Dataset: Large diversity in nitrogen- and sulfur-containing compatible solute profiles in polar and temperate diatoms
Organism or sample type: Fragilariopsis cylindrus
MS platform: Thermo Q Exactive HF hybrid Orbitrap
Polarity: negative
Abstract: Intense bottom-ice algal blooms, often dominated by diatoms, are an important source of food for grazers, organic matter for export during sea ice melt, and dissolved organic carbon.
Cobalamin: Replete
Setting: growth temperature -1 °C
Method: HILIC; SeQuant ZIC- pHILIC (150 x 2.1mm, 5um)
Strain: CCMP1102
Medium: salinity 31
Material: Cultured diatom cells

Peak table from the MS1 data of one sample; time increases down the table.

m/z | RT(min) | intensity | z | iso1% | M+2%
274.152 | 12.70 | 1.5e5 | - | - | -
61.005 | 12.72 | 3.8e5 | - | - | -
200.986 | 12.72 | 3.4e5 | - | - | -
389.126 | 12.72 | 1.9e5 | - | - | -
146.024 | 12.72 | 1.1e5 | - | - | -
60.980 | 12.73 | 6.0e5 | - | - | -
260.162 | 12.73 | 1.4e5 | - | - | -
134.046 | 12.75 | 3.2e5 | - | - | -
232.130 | 12.76 | 7.3e5 | 1 | 21 | -
227.435 | 12.76 | 2.0e5 | - | - | -
322.045 | 12.76 | 1.5e5 | - | - | -
93.008 | 12.78 | 3.0e5 | - | - | -
187.062 | 12.78 | 2.0e5 | - | - | -
121.043 | 12.78 | 1.9e5 | - | - | -
112.998 | 12.78 | 1.5e5 | - | - | -
61.011 | 12.78 | 1.5e5 | - | - | -
156.942 | 12.80 | 1.4e5 | - | - | -
143.107 | 12.80 | 1.3e5 | - | - | -
261.060 | 12.81 | 2.1e5 | - | - | -
61.027 | 12.83 | 2.8e5 | - | - | -
237.124 | 12.83 | 1.6e5 | - | - | -
116.934 | 12.83 | 9.8e4 | - | - | -
260.063 | 12.83 | 9.4e4 | - | - | -
243.049 | 12.84 | 1.7e5 | - | - | -
101.060 | 12.84 | 1.2e5 | - | - | -
171.067 | 12.86 | 4.2e5 | - | - | -
146.071 | 12.86 | 1.7e5 | - | - | -
447.149 | 12.86 | 1.4e5 | - | - | -
73.028 | 12.86 | 1.0e5 | - | - | -
91.021 | 12.89 | 1.1e5 | - | - | -
131.035 | 12.90 | 6.8e5 | - | - | -
82.040 | 12.90 | 6.3e5 | - | - | -
122.035 | 12.90 | 6.2e5 | - | - | -
95.024 | 12.90 | 4.8e5 | - | - | -
159.067 | 12.90 | 4.1e5 | - | - | -
65.997 | 12.90 | 3.8e5 | - | - | -
147.067 | 12.90 | 3.7e5 | - | - | -
124.051 | 12.90 | 3.7e5 | - | - | -
111.055 | 12.90 | 3.4e5 | - | - | -
99.019 | 12.90 | 3.3e5 | - | - | -
